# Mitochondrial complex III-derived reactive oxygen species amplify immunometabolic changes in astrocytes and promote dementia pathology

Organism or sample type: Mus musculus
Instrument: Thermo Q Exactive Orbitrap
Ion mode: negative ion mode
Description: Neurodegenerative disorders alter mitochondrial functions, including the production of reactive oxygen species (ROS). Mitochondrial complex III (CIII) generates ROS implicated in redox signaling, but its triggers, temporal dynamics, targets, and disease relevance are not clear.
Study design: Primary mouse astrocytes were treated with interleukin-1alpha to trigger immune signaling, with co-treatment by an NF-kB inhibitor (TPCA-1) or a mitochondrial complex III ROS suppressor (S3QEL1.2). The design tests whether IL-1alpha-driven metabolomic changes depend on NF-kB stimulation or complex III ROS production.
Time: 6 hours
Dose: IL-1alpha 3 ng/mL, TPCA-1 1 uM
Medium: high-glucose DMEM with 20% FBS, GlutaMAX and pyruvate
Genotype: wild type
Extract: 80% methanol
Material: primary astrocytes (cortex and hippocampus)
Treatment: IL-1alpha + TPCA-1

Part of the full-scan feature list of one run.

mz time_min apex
275.021 13.07 1.1e6
133.014 13.09 1.2e8
168.990 13.09 5.7e5
115.004 13.11 8.0e6
133.019 13.13 7.6e5
112.999 13.13 7.2e5
71.014 13.13 6.0e5
723.911 13.15 7.6e5
88.004 13.15 5.3e5
133.018 13.15 5.2e5
133.009 13.17 7.9e5
101.024 13.17 6.9e5
117.019 13.17 6.3e5
134.017 13.19 5.7e6
263.475 13.21 1.4e7
505.987 13.21 1.2e7
587.978 13.21 5.7e6
264.473 13.21 1.8e6
312.463 13.21 1.3e6
625.933 13.21 1.1e6
516.972 13.21 5.3e5
293.486 13.23 5.7e6
201.025 13.23 2.7e6
426.022 13.23 1.7e6
112.999 13.23 6.7e5
119.035 13.25 2.7e6
155.002 13.25 1.2e6
294.484 13.25 8.3e5
281.463 13.25 6.0e5
565.047 13.29 1.9e7
259.022 13.33 1.7e6
134.047 13.33 8.7e5
161.009 13.33 5.2e5
356.999 13.35 7.0e5
96.969 13.37 1.2e7
402.994 13.41 1.9e6
334.879 13.48 8.7e5
176.936 13.50 3.4e6
161.009 13.50 1.8e6
254.913 13.52 1.6e6
314.905 13.54 6.8e5
412.882 13.58 5.0e5
175.036 13.61 1.6e6
152.986 13.61 6.6e5
132.030 13.61 6.2e5
272.000 13.65 5.1e5
155.002 13.71 1.1e6
262.963 13.73 5.7e5
709.121 13.75 4.6e5
611.144 13.77 4.2e6
305.068 13.77 3.1e6
146.046 13.80 5.5e5
88.004 13.80 5.4e5
184.985 13.84 1.6e7
370.978 13.86 2.7e6
226.942 13.86 4.4e5
282.962 13.88 2.1e6
259.013 14.03 6.3e5
194.906 14.08 6.2e5
155.002 14.14 1.1e6
216.928 14.16 6.8e5
353.004 14.16 6.7e5
289.068 14.18 4.5e5
96.969 14.23 6.0e6
78.959 14.23 1.0e6
168.981 14.25 1.2e6
166.975 14.27 5.9e6
244.952 14.29 7.9e5
334.957 14.34 1.7e6
166.975 14.36 7.0e6
78.959 14.36 1.4e6
282.953 14.36 5.6e5
266.900 14.38 4.7e5
264.942 14.40 1.2e7
176.926 14.40 1.8e6
281.972 14.42 1.3e6
564.951 14.42 1.1e6
251.961 14.44 2.3e6
482.961 14.44 2.3e6
174.937 14.46 9.9e5
194.927 14.51 3.6e7
96.960 14.51 1.3e7
216.909 14.51 1.7e6
195.927 14.51 6.0e5
196.885 14.53 4.6e5
88.004 14.55 5.2e5
174.937 14.57 1.2e6
131.082 14.59 5.2e5
194.936 14.63 1.4e6
481.977 14.65 9.7e5
96.969 14.68 4.6e6
281.480 14.68 1.7e6
294.993 14.80 7.7e5
191.019 14.82 5.5e7
273.010 14.82 1.0e6
111.009 14.85 1.8e6
338.988 14.87 8.9e5
173.009 14.89 4.9e6
129.019 14.89 2.0e6
88.004 14.89 5.1e5
141.017 14.98 1.9e6
155.002 15.06 1.2e6
96.969 15.08 4.1e6
159.114 15.08 5.1e5
216.928 15.13 5.3e5
141.017 15.21 1.8e6
96.970 15.26 3.8e6
174.947 15.28 9.5e5
194.946 15.32 1.3e6
176.936 15.34 5.6e5
254.913 15.34 4.9e5
216.981 15.37 5.3e5
301.483 15.39 5.4e5
271.473 15.41 8.7e5
521.983 15.43 6.3e5
141.017 15.45 1.8e6
145.098 15.54 3.0e6
141.017 15.65 1.8e6
141.017 15.73 1.8e6
96.969 15.75 3.4e6
145.098 15.77 1.2e7
579.026 15.77 1.6e6
146.101 15.77 8.1e5
306.076 15.79 5.3e5
265.057 15.83 4.5e5
141.017 15.86 1.7e6
141.017 16.00 1.8e6
96.969 16.19 2.8e6
255.107 16.28 5.9e5
173.104 16.30 9.9e6
131.082 16.30 8.2e5
271.081 16.30 6.0e5
172.958 16.34 6.6e5
96.969 16.40 2.6e6
124.040 16.43 1.0e6
155.002 16.62 1.1e6
320.062 16.86 8.5e6
302.051 16.86 2.6e6
96.969 17.05 2.3e6
116.928 17.16 2.3e6
195.906 17.18 6.6e5
272.883 17.18 6.0e5
194.906 17.20 3.9e6
155.002 17.36 1.1e6
221.024 17.49 8.1e5
